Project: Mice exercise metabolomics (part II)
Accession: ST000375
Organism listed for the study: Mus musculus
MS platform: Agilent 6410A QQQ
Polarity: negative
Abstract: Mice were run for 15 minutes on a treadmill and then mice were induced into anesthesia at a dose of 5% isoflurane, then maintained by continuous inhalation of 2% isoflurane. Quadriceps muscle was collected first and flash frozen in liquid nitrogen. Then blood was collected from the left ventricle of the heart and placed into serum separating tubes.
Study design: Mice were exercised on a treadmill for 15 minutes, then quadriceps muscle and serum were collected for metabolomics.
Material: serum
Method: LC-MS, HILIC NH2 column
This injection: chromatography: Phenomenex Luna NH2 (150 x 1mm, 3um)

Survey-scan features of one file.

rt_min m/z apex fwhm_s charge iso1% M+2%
7.57 280.982 1.0e3 6 - - -
7.57 329.093 9.0e2 52 - - -
7.58 227.202 1.2e3 23 - - -
7.58 314.905 9.5e2 13 - - -
7.58 544.966 9.1e2 155 - - -
7.58 806.988 8.8e2 113 - - -
7.60 494.972 1.1e3 53 - - -
7.60 444.974 8.2e2 26 - - -
7.60 234.923 8.1e2 10 - - -
7.60 121.034 7.7e2 8 - - -
7.62 194.985 7.4e2 13 - - -
7.62 92.928 7.0e2 15 - - -
7.63 271.157 1.1e3 57 - - -
7.65 336.901 9.0e2 75 - - -
7.65 173.958 8.0e2 38 - - -
7.67 427.263 1.5e3 11 - - -
7.67 330.978 1.2e3 10 - - -
7.67 136.938 8.5e2 17 - - -
7.68 160.842 8.9e2 12 - - -
7.68 250.044 7.5e2 19 - - -
7.70 129.095 1.0e3 13 - - -
7.70 174.957 7.8e2 9 - - -
7.70 705.994 7.2e2 22 - - -
7.73 394.978 9.3e2 11 - - -
7.73 334.151 7.4e2 15 - - -
7.75 176.048 1.8e3 7 - - -
7.75 141.019 1.6e3 7 - - -
7.75 744.953 1.0e3 178 - - -
7.75 326.031 7.5e2 34 - - -
7.75 327.017 7.2e2 9 - - -
7.76 171.140 2.1e3 132 - - -
7.76 331.917 8.3e2 8 - - -
7.80 694.960 8.2e2 11 - - -
7.81 250.979 6.7e2 17 - - -
7.83 209.069 1.0e3 14 - - -
7.83 288.070 9.2e2 32 - - -
7.83 262.064 9.0e2 29 - - -
7.83 341.036 7.1e2 21 - - -
7.85 199.171 1.1e3 39 - - -
7.85 389.021 7.5e2 9 - - -
7.86 241.217 9.8e2 28 - - -
7.88 280.984 1.3e3 105 - - -
7.88 356.994 8.2e2 9 - - -
7.90 208.073 1.8e3 109 - - -
7.90 129.093 1.0e3 22 - - -
7.90 494.966 8.9e2 26 - - -
7.90 430.974 8.5e2 66 - - -
7.90 259.923 7.0e2 49 - - -
7.91 180.992 1.1e3 25 - - -
7.91 330.977 9.9e2 21 - - -
7.91 352.858 7.2e2 25 - - -
7.93 228.163 1.1e3 9 - - -
7.93 327.018 7.1e2 6 - - -
7.95 263.055 1.9e3 80 - - -
7.95 287.914 7.2e2 13 - - -
7.96 325.024 1.5e3 31 - - -
7.96 345.092 1.1e3 12 - - -
7.96 380.977 8.4e2 59 - - -
7.98 276.055 7.7e2 29 - - -
8.01 194.989 7.5e2 16 - - -
8.03 248.043 1.9e3 12 - - -
8.05 162.841 1.1e3 59 - - -
8.06 259.921 7.0e2 12 - - -
8.08 594.964 8.0e2 107 - - -
8.10 130.994 1.4e3 33 - - -
8.10 265.149 9.9e2 87 - - -
8.10 234.006 8.3e2 36 - - -
8.10 744.953 8.1e2 38 - - -
8.10 444.980 7.9e2 15 - - -
8.11 274.053 2.2e3 156 - - -
8.11 271.087 1.1e3 43 - - -
8.13 199.169 1.0e3 14 - - -
8.13 276.049 7.9e2 12 - - -
8.15 129.092 1.2e3 11 - - -
8.15 314.903 9.9e2 8 - - -
8.15 250.042 9.2e2 21 - - -
8.15 326.032 8.1e2 27 - - -
8.16 334.150 7.6e2 22 - - -
8.18 316.070 9.1e2 9 - - -
8.18 257.927 8.9e2 95 - - -
8.18 250.984 6.9e2 25 - - -
8.20 271.161 1.1e3 23 - - -
8.21 199.172 1.2e3 34 - - -
8.21 194.991 1.1e3 3 - - -
8.23 134.898 2.1e3 7 - - -
8.25 177.042 1.1e3 36 - - -
8.30 180.993 1.6e3 12 - - -
8.30 341.038 7.9e2 5 - - -
8.31 241.222 8.2e2 10 - - -
8.31 265.149 7.9e2 29 - - -
8.35 227.203 1.5e3 51 - - -
8.35 234.925 9.4e2 44 - - -
8.35 271.090 9.0e2 7 - - -
8.38 644.959 9.1e2 192 - - -
8.38 287.915 6.7e2 24 - - -
8.40 160.842 1.1e3 25 - - -
8.40 494.970 9.1e2 70 - - -
8.41 130.994 1.6e3 60 - - -
8.43 248.045 2.2e3 231 - - -
8.43 330.976 1.1e3 18 - - -
8.46 214.146 1.1e3 13 - - -
8.46 250.043 9.1e2 9 - - -
8.48 136.893 1.1e3 127 - - -
8.50 235.183 1.2e3 61 - - -
8.50 365.030 7.6e2 23 - - -
8.51 444.975 9.3e2 28 - - -
8.51 327.015 7.2e2 7 - - -
8.53 227.205 1.2e3 7 - - -
8.53 284.270 8.1e2 33 - - -
8.53 211.066 7.5e2 31 - - -
8.53 262.063 6.9e2 11 - - -
8.53 115.039 6.8e2 9 - - -
8.55 274.055 1.8e3 24 1 30 -
8.55 174.956 8.7e2 46 - - -
8.56 326.029 8.6e2 24 - - -
8.58 160.845 1.1e3 7 - - -
8.60 250.043 9.9e2 9 - - -
8.60 327.023 7.2e2 20 - - -
8.60 250.980 6.9e2 17 - - -
8.61 180.991 1.4e3 33 - - -
8.63 195.815 1.9e3 6 - - -
8.63 380.977 1.0e3 34 - - -
8.65 160.842 1.0e3 21 - - -
8.66 330.082 1.0e3 134 - - -
8.66 259.924 6.9e2 16 - - -
8.68 263.054 1.7e3 36 - - -
8.68 209.936 1.3e3 64 - - -
8.68 234.006 7.7e2 30 - - -
8.70 286.102 6.8e2 16 - - -
8.75 311.910 6.8e2 17 - - -
8.78 444.981 7.7e2 11 - - -
8.80 329.095 1.0e3 38 - - -
8.80 225.080 8.0e2 25 - - -
8.80 144.067 7.0e2 19 - - -
8.81 271.087 1.1e3 42 - - -
8.81 356.997 7.1e2 30 - - -
8.83 209.069 9.2e2 74 - - -
8.83 341.036 7.1e2 10 - - -
8.88 199.169 1.0e3 15 - - -
8.90 284.267 8.2e2 41 - - -
8.90 316.067 8.0e2 8 - - -
8.90 394.974 7.2e2 26 - - -
8.90 161.845 6.8e2 10 - - -
8.90 198.957 6.7e2 43 - - -
8.91 227.202 1.5e3 46 - - -
8.91 276.051 9.4e2 50 - - -
8.91 388.133 6.7e2 34 - - -
8.95 241.218 9.7e2 69 - - -
8.96 154.948 2.0e3 33 - - -
8.96 234.924 1.1e3 35 - - -
8.96 394.979 7.0e2 6 - - -
8.98 331.100 9.3e2 26 - - -
9.00 417.071 1.0e3 9 1 40 -
9.01 227.104 1.1e3 12 - - -
9.01 347.090 7.9e2 56 - - -
9.03 880.020 8.4e2 81 - - -
9.03 388.819 7.9e2 33 - - -
9.06 339.035 1.4e3 119 - - -
9.06 160.843 1.2e3 29 - - -
9.06 136.937 7.9e2 25 - - -
9.08 288.910 2.0e3 113 - - -
9.08 199.806 1.4e3 253 - - -
9.08 129.093 1.2e3 23 - - -
9.08 271.161 9.6e2 22 - - -
9.08 330.085 8.9e2 12 - - -
9.08 176.985 7.2e2 8 - - -
9.10 174.958 7.4e2 17 - - -
9.10 276.934 7.0e2 30 - - -
9.11 194.907 1.5e3 55 - - -
9.11 271.083 9.4e2 13 - - -
9.11 341.032 9.1e2 26 - - -
9.11 380.972 6.6e2 16 - - -
9.13 160.842 1.1e3 15 - - -
9.13 115.042 8.5e2 22 - - -
9.15 334.150 1.0e3 62 - - -
9.15 135.971 8.2e2 45 - - -
9.15 287.911 6.7e2 33 - - -
9.16 180.991 1.2e3 27 - - -
9.16 262.059 6.6e2 17 - - -
9.18 417.073 1.3e3 21 - - -
9.18 185.154 7.5e2 27 - - -
9.18 234.001 7.2e2 15 - - -
9.20 257.925 9.7e2 23 - - -
9.20 92.929 7.8e2 62 - - -
9.23 250.042 1.1e3 40 - - -
9.23 233.924 9.7e2 29 - - -
9.25 339.033 1.3e3 11 - - -
9.25 336.899 1.3e3 49 - - -
9.25 316.064 9.9e2 26 - - -
9.25 177.041 9.4e2 40 - - -
9.26 230.988 1.3e3 18 - - -
9.26 327.021 7.9e2 11 - - -
9.26 176.988 7.7e2 7 - - -
9.26 250.978 6.8e2 15 - - -
9.28 287.913 7.9e2 16 - - -
9.30 330.081 1.3e3 17 - - -
9.30 162.840 1.2e3 67 - - -
9.31 394.974 7.4e2 6 - - -
9.33 347.087 8.4e2 8 - - -
9.33 174.955 7.2e2 7 - - -
9.35 199.171 1.1e3 36 - - -
9.35 288.068 8.7e2 64 - - -
9.35 284.271 8.3e2 17 - - -
9.35 494.974 7.3e2 21 - - -
9.36 271.158 1.3e3 24 - - -
9.36 257.923 1.1e3 7 - - -
9.36 271.087 8.1e2 5 - - -
9.36 855.978 7.1e2 42 - - -
9.38 256.238 1.4e3 13 - - -
9.38 313.912 8.0e2 11 - - -
9.38 260.919 7.2e2 45 - - -
9.40 345.090 1.8e3 104 - - -
9.41 263.056 1.9e3 68 - - -
9.41 365.035 1.2e3 36 - - -
9.41 262.065 8.7e2 10 - - -
9.43 332.923 1.5e3 4 - - -
9.43 356.997 8.8e2 36 - - -
9.43 380.978 6.8e2 21 - - -
9.45 417.078 1.0e3 9 - - -
9.45 347.095 9.3e2 10 - - -
9.45 311.919 7.6e2 4 - - -
9.45 92.934 7.1e2 4 - - -
9.46 250.048 1.1e3 7 - - -
9.46 271.093 8.8e2 5 - - -
9.46 423.098 7.1e2 11 - - -
9.48 59.018 1.2e3 6 - - -
9.48 331.922 7.9e2 21 - - -
9.51 314.906 1.3e3 28 - - -
9.51 336.900 1.2e3 63 - - -
9.51 235.185 1.0e3 13 - - -
9.51 195.034 9.8e2 48 - - -
9.51 277.053 8.0e2 9 - - -
9.51 313.910 7.1e2 21 - - -
9.53 160.844 1.7e3 34 - - -
9.53 257.926 1.0e3 35 - - -
9.53 329.093 9.4e2 18 - - -
9.53 259.920 7.7e2 14 - - -
9.55 230.987 1.2e3 20 - - -
9.55 94.927 7.0e2 12 - - -
9.56 193.054 2.0e3 12 - - -
9.56 327.022 1.0e3 16 - - -
9.60 199.173 1.0e3 14 - - -
9.60 271.086 9.5e2 29 - - -
9.60 227.204 9.2e2 12 - - -
9.60 136.939 8.9e2 9 - - -
9.60 241.220 8.4e2 19 - - -
9.60 164.839 7.2e2 24 - - -
9.61 880.018 6.7e2 8 - - -
9.61 232.999 6.7e2 20 - - -
9.63 171.139 1.8e3 26 - - -
9.63 339.032 1.3e3 8 - - -
9.63 129.093 1.0e3 22 - - -
9.63 161.841 8.2e2 8 - - -
9.65 262.062 8.0e2 16 - - -
9.66 233.923 1.0e3 14 - - -
9.66 177.039 8.4e2 57 - - -
9.73 121.031 1.2e3 34 - - -
9.73 276.050 1.2e3 17 - - -
9.73 209.068 8.9e2 66 - - -
9.75 334.148 1.0e3 68 - - -
9.76 241.217 9.6e2 28 - - -
9.78 208.073 1.4e3 50 - - -
9.78 199.172 1.2e3 21 - - -
9.78 250.041 1.2e3 22 - - -
9.78 172.832 7.4e2 49 - - -
9.78 544.966 7.2e2 62 - - -
9.80 174.955 9.4e2 16 - - -
9.80 136.937 8.5e2 50 - - -
9.81 227.202 1.2e3 11 - - -
9.81 280.984 9.2e2 43 - - -
9.81 327.017 8.0e2 4 - - -
9.81 211.065 7.9e2 24 - - -
9.83 143.109 1.8e3 34 - - -
9.83 176.047 1.7e3 37 - - -
9.83 234.924 1.3e3 86 - - -
9.83 161.844 7.9e2 82 - - -
9.83 388.133 7.8e2 24 - - -
9.86 316.068 8.3e2 11 - - -
9.88 230.989 1.0e3 12 - - -
9.88 347.092 9.9e2 51 - - -
9.90 194.907 1.6e3 26 - - -
9.90 130.993 1.3e3 67 - - -
9.91 325.022 2.0e3 29 - - -
9.91 276.053 9.8e2 15 - - -
9.91 271.162 9.0e2 11 - - -
9.93 195.037 9.6e2 9 - - -
9.95 227.203 1.1e3 88 - - -
9.95 235.182 1.0e3 50 - - -
9.95 262.065 7.1e2 6 - - -
9.96 193.056 2.0e3 68 - - -
9.96 316.065 1.3e3 66 - - -
9.96 1040.039 9.7e2 38 - - -
9.98 331.105 1.3e3 38 - - -
9.98 271.090 7.4e2 29 - - -
9.98 444.984 7.3e2 4 - - -
10.00 262.060 7.0e2 15 - - -
10.01 327.017 9.5e2 57 - - -
10.01 329.094 9.3e2 50 - - -
10.03 284.269 8.2e2 23 - - -
10.03 174.959 7.6e2 10 - - -
10.05 330.082 9.9e2 19 - - -
10.05 317.094 6.6e2 9 - - -
10.06 271.158 1.3e3 46 - - -
10.06 287.915 7.8e2 18 - - -
10.08 394.975 6.8e2 9 - - -
10.10 330.976 1.1e3 17 - - -
10.10 250.980 8.9e2 22 - - -
10.11 143.108 1.7e3 168 - - -
10.11 180.992 1.2e3 75 - - -
10.11 276.052 1.2e3 18 - - -
10.11 159.847 7.8e2 49 - - -
10.11 271.086 7.7e2 52 - - -
10.13 176.046 1.5e3 102 - - -
10.13 257.924 7.4e2 19 - - -
10.13 211.933 6.7e2 28 - - -
10.15 277.054 7.7e2 12 - - -
10.15 276.935 6.7e2 16 - - -
10.16 339.036 1.5e3 58 - - -
10.16 230.987 1.2e3 42 - - -
10.16 164.837 1.0e3 9 - - -
10.18 325.022 1.9e3 46 - - -
10.18 250.040 1.0e3 8 - - -
10.18 326.028 9.0e2 55 - - -
10.18 192.071 7.3e2 23 - - -
10.18 211.066 6.8e2 10 - - -
10.20 233.925 1.2e3 73 - - -
10.20 161.842 8.2e2 23 - - -
10.20 214.916 6.7e2 37 - - -
10.21 287.911 8.9e2 51 - - -
10.23 437.092 7.1e2 8 - - -
10.25 194.907 1.2e3 13 - - -
10.25 234.922 1.1e3 8 - - -
10.25 199.168 9.2e2 8 - - -
10.25 284.267 7.6e2 41 - - -
10.26 288.071 9.5e2 30 - - -
10.26 129.094 9.3e2 21 - - -
10.30 92.931 9.8e2 8 - - -
10.30 313.913 7.6e2 21 - - -
10.31 330.079 9.5e2 6 - - -
10.31 388.133 7.7e2 19 - - -
10.33 494.969 7.7e2 69 - - -
10.33 135.973 6.7e2 58 - - -
10.35 250.042 1.0e3 59 - - -
10.38 173.959 8.5e2 68 - - -
10.40 380.982 6.7e2 6 - - -
10.41 288.068 1.1e3 13 - - -
10.41 250.045 8.3e2 10 - - -
10.41 287.916 7.2e2 8 - - -
10.41 241.217 6.9e2 68 - - -
10.43 115.077 1.9e3 120 - - -
10.43 330.084 1.1e3 7 - - -
10.45 271.161 9.8e2 9 - - -
10.45 705.993 8.3e2 24 - - -
10.46 276.054 9.7e2 5 - - -
10.50 330.973 9.5e2 16 - - -
10.50 327.023 9.3e2 19 - - -
10.50 250.984 8.5e2 18 - - -
10.50 194.984 8.1e2 8 - - -
10.51 262.062 8.5e2 24 - - -
10.53 129.092 1.1e3 27 - - -
10.53 152.940 7.2e2 39 - - -
10.55 174.957 1.0e3 24 - - -
10.55 150.887 7.7e2 22 - - -
10.55 209.065 7.0e2 30 - - -
10.56 271.158 9.6e2 32 - - -
10.56 277.053 7.0e2 17 - - -
10.58 276.051 9.7e2 41 - - -
10.58 159.845 6.7e2 25 - - -
10.60 121.030 1.2e3 56 - - -
10.60 208.072 1.1e3 44 - - -
10.60 347.088 8.2e2 17 - - -
10.60 487.283 7.1e2 23 - - -
10.61 172.835 7.4e2 8 - - -
10.63 314.906 7.3e2 35 - - -
10.65 232.999 1.0e3 29 - - -
10.70 330.920 1.2e3 59 - - -
10.71 997.013 1.1e3 82 - - -
10.71 152.885 1.1e3 12 - - -
10.71 417.073 8.8e2 53 - - -
10.71 152.941 7.8e2 7 - - -
10.75 172.831 9.2e2 56 - - -
10.75 280.983 7.5e2 21 - - -
10.76 331.107 7.4e2 12 - - -
10.78 234.003 7.5e2 16 - - -
10.78 177.038 7.5e2 24 - - -
10.81 256.239 1.0e3 15 - - -
10.83 180.991 8.7e2 9 - - -
10.83 268.802 7.1e2 29 - - -
10.86 331.099 7.5e2 6 - - -
10.90 284.271 8.4e2 14 - - -
10.90 250.979 7.6e2 9 - - -
10.95 164.837 7.6e2 32 - - -
10.96 285.101 2.1e3 108 1 18 -
10.96 194.908 1.5e3 33 - - -
10.98 150.887 1.3e3 64 - - -
10.98 132.920 8.4e2 35 - - -
10.98 199.169 7.3e2 15 - - -
11.01 152.884 1.3e3 39 - - -
11.03 287.911 9.5e2 31 - - -
11.03 329.096 6.9e2 29 - - -
